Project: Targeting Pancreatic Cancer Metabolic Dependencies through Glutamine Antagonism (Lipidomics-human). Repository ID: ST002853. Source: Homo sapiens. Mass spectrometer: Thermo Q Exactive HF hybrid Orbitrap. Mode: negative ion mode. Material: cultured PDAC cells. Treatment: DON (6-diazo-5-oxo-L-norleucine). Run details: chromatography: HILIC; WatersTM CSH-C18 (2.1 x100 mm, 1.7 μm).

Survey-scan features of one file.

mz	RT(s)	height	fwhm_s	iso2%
188.035	481	2.6e4	11	-
168.026	481	2.5e4	17	-
146.077	483	7.8e4	14	-
116.950	483	4.1e4	12	-
148.074	483	4.0e4	6	-
115.919	483	2.7e4	10	-
319.076	484	7.1e4	16	-
148.010	484	4.9e4	9	-
116.904	484	4.6e4	17	-
203.029	484	4.3e4	7	-
194.856	484	2.8e4	10	-
245.970	484	2.3e4	14	-
154.022	484	2.2e4	9	-
325.089	486	7.0e4	15	-
130.060	486	6.7e4	8	-
121.518	486	3.7e4	8	-
233.020	486	3.4e4	20	-
222.011	486	2.7e4	19	-
188.036	486	2.7e4	19	-
121.497	486	2.6e4	22	-
156.052	486	2.2e4	11	-
324.004	486	2.1e4	9	-
261.072	487	4.1e4	33	-
121.028	487	3.6e4	40	-
137.034	487	3.4e4	14	-
374.114	487	2.5e4	16	-
93.044	487	2.3e4	14	-
153.053	487	1.9e4	14	-
328.022	489	6.7e4	15	-
259.129	489	5.4e4	22	-
265.056	489	4.7e4	20	-
116.905	489	4.1e4	11	-
77.769	489	2.9e4	12	-
374.115	489	2.6e4	13	-
194.857	489	2.4e4	11	-
185.021	489	2.1e4	13	-
226.067	489	1.9e4	15	-
94.996	490	8.1e4	14	-
324.068	490	4.8e4	18	-
174.954	490	3.7e4	11	-
194.955	490	3.1e4	13	-
115.920	490	2.7e4	16	-
77.735	490	2.2e4	29	-
305.080	491	6.6e4	16	-
143.914	491	6.1e4	9	-
292.891	491	3.7e4	8	-
170.996	491	3.3e4	27	-
259.039	491	2.9e4	20	-
233.923	491	2.1e4	34	-
116.950	492	5.0e4	16	-
76.981	492	2.5e4	31	-
429.153	492	2.4e4	12	-
121.498	492	2.2e4	8	-
114.935	494	6.3e4	52	-
99.924	494	4.5e4	5	-
170.996	494	4.0e4	30	-
116.049	494	3.9e4	17	-
121.521	494	3.0e4	5	-
77.770	494	2.6e4	12	-
199.076	494	2.4e4	37	-
273.882	494	2.3e4	36	-
444.082	494	2.2e4	23	-
203.029	495	4.7e4	13	-
130.059	495	3.8e4	16	-
77.748	495	2.4e4	8	-
77.770	496	2.3e4	5	-
94.996	498	7.8e4	9	-
130.112	498	3.6e4	11	-
151.025	498	2.3e4	6	-
94.991	498	2.0e4	13	-
116.950	499	4.1e4	7	-
121.519	499	2.9e4	13	-
239.078	499	2.3e4	15	-
192.910	500	4.4e4	32	-
196.902	500	3.7e4	34	-
122.966	500	3.5e4	49	-
77.747	500	2.0e4	7	-
94.963	502	8.6e4	15	-
173.957	502	8.4e4	31	-
162.959	502	5.3e4	15	-
116.904	502	5.1e4	12	-
77.968	502	4.1e4	66	-
174.954	502	4.1e4	26	-
172.916	502	3.0e4	15	-
194.856	502	3.0e4	15	-
188.938	502	2.8e4	31	-
76.957	502	2.6e4	15	-
126.903	502	2.5e4	11	-
110.035	503	2.6e4	8	-
121.476	503	2.4e4	11	-
100.985	503	2.2e4	11	-
96.976	505	1.0e5	57	-
171.065	505	9.0e4	12	-
112.050	505	4.7e4	44	-
75.008	506	3.5e4	14	-
165.018	506	3.4e4	34	-
155.945	506	2.4e4	26	-
143.914	507	6.7e4	7	-
112.984	507	6.1e4	47	-
99.924	507	5.5e4	18	-
155.946	507	2.5e4	35	-
172.997	507	2.4e4	10	-
110.035	507	2.1e4	15	-
171.066	509	3.9e4	7	-
194.955	509	2.5e4	12	-
162.959	511	4.7e4	17	-
262.907	511	3.1e4	24	-
172.916	511	2.9e4	5	-
121.474	511	2.2e4	7	-
164.032	511	2.2e4	11	-
344.021	511	2.1e4	12	-
187.097	513	2.7e4	15	-
222.914	514	6.7e4	26	-
228.931	514	3.1e4	30	-
194.939	514	3.0e4	38	-
90.955	514	2.0e4	12	-
143.076	515	3.0e4	8	-
172.999	515	2.4e4	10	-
107.035	517	7.5e4	11	-
107.933	518	4.6e4	49	-
143.013	518	4.4e4	6	-
121.473	518	3.3e4	7	-
174.954	518	2.3e4	7	-
150.937	518	2.2e4	30	-
404.141	520	5.9e4	14	-
101.034	520	3.0e4	6	-
152.994	521	2.1e4	14	-
121.494	521	2.0e4	10	-
143.075	522	1.2e5	7	-
94.963	522	8.8e4	7	-
116.904	522	4.8e4	18	-
121.471	522	4.1e4	5	-
77.744	522	3.8e4	5	-
77.767	522	3.2e4	10	-
77.778	522	2.4e4	5	-
284.977	522	2.3e4	24	-
90.954	522	2.1e4	24	-
107.035	524	7.1e4	5	-
121.516	524	5.1e4	8	-
77.767	524	4.0e4	5	-
164.071	524	2.3e4	54	-
77.733	524	2.1e4	7	-
269.012	524	2.1e4	28	-
387.080	524	2.1e4	11	-
371.021	524	2.0e4	25	-
426.116	524	2.0e4	14	-
94.996	525	8.4e4	9	-
116.950	525	4.7e4	13	-
77.768	525	4.5e4	5	-
77.734	525	3.1e4	9	-
121.028	525	3.0e4	10	-
77.779	525	2.9e4	5	-
121.496	525	2.5e4	16	-
143.106	525	2.0e4	24	-
230.077	527	8.8e4	12	-
121.518	527	6.0e4	5	-
262.995	527	4.8e4	23	-
144.042	527	3.7e4	11	-
313.003	527	2.9e4	29	-
337.050	527	2.4e4	20	-
211.003	527	2.1e4	22	-
294.990	527	1.9e4	17	-
295.980	528	8.2e4	16	-
241.013	528	7.4e4	20	-
270.057	528	6.5e4	18	-
125.009	528	5.8e4	15	-
77.745	528	4.8e4	5	-
170.996	528	4.5e4	35	-
115.028	528	4.4e4	14	-
234.074	528	4.1e4	18	-
173.056	528	3.8e4	23	-
121.539	528	3.3e4	14	-
505.108	528	3.2e4	15	-
527.089	528	2.8e4	13	-
100.985	528	2.2e4	12	-
489.143	529	7.5e4	13	-
121.473	529	6.9e4	13	-
511.125	529	6.0e4	16	-
144.042	529	5.0e4	15	-
98.023	529	3.9e4	22	-
121.451	529	3.4e4	16	-
179.034	529	3.1e4	21	-
77.780	529	3.1e4	12	-
315.001	529	2.8e4	28	-
113.034	529	2.4e4	15	-
259.073	529	2.2e4	19	-
91.005	529	2.1e4	18	-
533.107	529	2.0e4	13	-
140.070	529	2.0e4	31	-
181.001	529	1.9e4	20	-
121.518	531	6.2e4	8	-
475.147	531	6.0e4	12	-
121.495	531	4.9e4	10	-
467.161	531	4.0e4	12	-
206.066	531	2.9e4	13	-
141.029	531	2.6e4	20	-
296.164	532	7.7e4	13	-
333.002	532	5.7e4	20	-
77.746	532	5.2e4	13	-
77.769	532	5.2e4	8	-
541.141	532	4.9e4	33	-
471.208	532	3.8e4	17	-
157.122	532	3.6e4	52	-
485.983	532	3.5e4	12	-
121.475	532	3.3e4	6	-
173.055	532	3.2e4	13	-
121.452	532	2.6e4	14	-
121.541	532	2.5e4	13	-
116.093	533	1.1e5	6	-
247.030	533	7.8e4	24	-
77.768	533	5.9e4	15	-
77.746	533	5.7e4	13	-
116.933	533	4.8e4	71	-
77.779	533	4.2e4	12	-
115.028	533	4.0e4	16	-
271.024	533	3.9e4	17	-
152.001	533	3.3e4	12	-
135.970	533	2.7e4	21	-
277.041	533	2.5e4	24	-
352.016	533	2.4e4	22	-
73.040	533	2.3e4	9	-
122.966	533	2.0e4	15	-
80.011	533	1.9e4	19	-
295.982	535	7.6e4	19	-
293.044	535	4.7e4	22	-
125.009	535	4.7e4	17	-
234.075	535	4.0e4	9	-
77.734	535	3.7e4	12	-
113.035	535	2.8e4	9	-
412.069	535	2.7e4	5	-
77.780	535	2.5e4	14	-
92.024	535	2.3e4	9	-
131.090	535	2.2e4	15	-
94.963	536	8.9e4	8	-
107.035	536	7.7e4	9	-
121.517	536	7.3e4	6	-
296.167	536	7.1e4	17	-
125.060	536	5.2e4	18	-
77.768	536	4.4e4	10	-
115.073	536	3.2e4	12	-
545.148	536	3.1e4	31	-
83.024	536	3.1e4	12	-
109.039	536	2.7e4	10	-
195.995	536	2.4e4	17	-
132.055	536	2.0e4	25	-
90.986	536	1.9e4	25	-
143.914	537	6.8e4	5	-
121.471	537	6.1e4	5	-
298.077	537	5.7e4	22	-
99.924	537	5.7e4	31	-
77.744	537	3.8e4	6	-
485.975	537	3.7e4	22	-
350.156	537	3.5e4	12	-
77.778	537	3.0e4	5	-
121.449	537	2.6e4	8	-
187.009	537	2.1e4	23	-
122.108	537	2.0e4	14	-
121.515	538	5.7e4	4	-
296.163	538	5.6e4	9	-
114.935	538	5.2e4	68	-
77.767	538	4.6e4	4	-
77.744	538	4.5e4	6	-
121.494	538	4.2e4	19	-
189.050	538	3.7e4	18	-
100.932	540	8.0e4	17	-
121.028	540	4.1e4	83	-
94.991	540	2.5e4	33	-
91.005	540	2.1e4	49	-
282.083	541	5.9e4	17	-
121.518	541	4.2e4	6	-
179.055	541	2.9e4	21	-
121.496	541	2.8e4	10	-
352.013	541	2.2e4	26	-
130.059	541	1.9e4	48	-
90.955	542	2.4e4	21	-
77.746	542	2.3e4	16	-
188.939	542	2.0e4	15	-
116.092	543	9.5e4	9	-
107.933	543	4.2e4	14	-
255.132	543	2.7e4	10	-
198.979	543	2.5e4	13	-
77.734	543	2.4e4	20	-
156.942	545	1.2e5	28	-
149.045	545	4.3e4	14	-
194.939	545	2.3e4	25	-
94.963	546	9.3e4	10	-
195.905	546	8.1e4	13	-
228.931	546	3.0e4	15	-
253.116	546	2.5e4	8	-
165.018	547	6.5e4	35	-
162.959	547	5.1e4	14	-
99.924	547	5.1e4	16	-
149.044	547	3.9e4	18	-
121.517	547	3.8e4	8	-
78.966	547	3.7e4	106	-
327.058	547	3.2e4	13	-
122.966	547	3.2e4	22	-
77.746	547	3.2e4	34	-
222.914	547	2.6e4	30	-
259.129	547	2.0e4	26	-
212.022	549	3.6e4	15	-
125.899	549	3.0e4	28	-
114.033	550	5.0e4	13	-
94.996	551	8.9e4	5	-
114.077	551	7.2e4	6	-
336.059	551	5.5e4	13	-
170.996	551	3.5e4	17	-
257.114	551	2.6e4	12	-
251.100	553	7.0e4	12	-
162.959	553	3.9e4	30	-
107.035	554	6.1e4	5	-
172.916	554	3.0e4	33	-
121.517	554	3.0e4	5	-
76.957	554	2.8e4	22	-
253.995	554	2.7e4	13	-
114.936	555	4.1e4	16	-
188.023	555	2.6e4	12	-
114.076	557	8.3e4	8	-
94.996	558	9.0e4	8	-
90.986	558	2.4e4	26	-
96.983	559	2.0e4	89	-
94.991	559	2.0e4	10	-
317.111	559	2.0e4	6	-
125.899	561	2.7e4	24	-
94.963	562	8.9e4	9	-
107.035	562	7.3e4	5	-
116.950	562	5.8e4	11	-
173.957	563	6.4e4	50	-
77.768	563	3.2e4	6	-
112.985	563	3.2e4	15	-
77.734	563	2.2e4	10	-
121.449	563	1.9e4	10	-
121.517	565	4.1e4	8	-
414.150	565	4.1e4	14	-
174.953	565	3.3e4	34	-
77.745	565	2.4e4	8	-
143.915	565	2.2e4	30	-
163.039	566	1.2e5	14	-
93.033	566	9.1e4	18	-
405.103	566	9.0e4	14	-
242.040	566	8.7e4	23	-
170.996	566	6.8e4	19	-
121.473	566	5.1e4	12	-
77.768	566	4.3e4	8	-
169.097	566	4.1e4	25	-
273.882	566	4.1e4	26	-
121.495	566	3.7e4	8	-
336.897	566	3.0e4	18	-
205.082	566	2.8e4	21	-
246.050	566	2.7e4	18	-
77.779	566	2.5e4	10	-
121.451	566	2.4e4	15	-
114.936	566	2.2e4	25	-
77.734	566	2.0e4	17	-
116.904	568	7.0e4	18	-
165.018	568	6.1e4	50	-
190.140	568	5.6e4	14	-
118.926	568	5.5e4	37	-
243.061	568	5.0e4	13	-
121.516	568	4.9e4	6	-
190.045	568	4.6e4	13	-
391.153	568	4.6e4	18	-
194.855	568	4.4e4	17	-
121.495	568	3.5e4	19	-
77.746	568	3.5e4	13	-
249.980	568	3.2e4	10	-
399.095	568	2.3e4	12	-
355.030	568	2.3e4	14	-
403.175	568	2.3e4	11	-
245.025	568	1.9e4	12	-
364.058	570	6.4e4	13	-
290.087	570	6.1e4	14	-
119.049	570	5.5e4	13	-
279.991	570	2.9e4	12	-
77.735	570	2.8e4	8	-
196.909	570	2.6e4	33	-
218.021	570	2.6e4	21	-
399.086	570	2.5e4	17	-
146.023	570	2.5e4	29	-
121.540	570	2.5e4	11	-
243.027	570	2.2e4	10	-
121.497	570	2.0e4	8	-
121.520	570	1.9e4	10	-
212.075	571	1.1e5	18	-
189.090	571	1.1e5	13	-
192.911	571	9.1e4	32	-
236.001	571	7.1e4	13	-
77.745	571	4.0e4	10	-
258.920	571	3.7e4	29	-
245.113	571	3.6e4	15	-
77.767	571	3.4e4	6	-
94.991	571	3.2e4	16	-
227.014	571	2.3e4	13	-
286.966	571	2.1e4	13	-
173.957	572	5.9e4	13	-
77.769	572	3.7e4	11	-
275.070	572	3.3e4	14	-
415.130	572	2.9e4	16	-
301.995	572	2.8e4	25	-
485.977	572	2.4e4	45	-
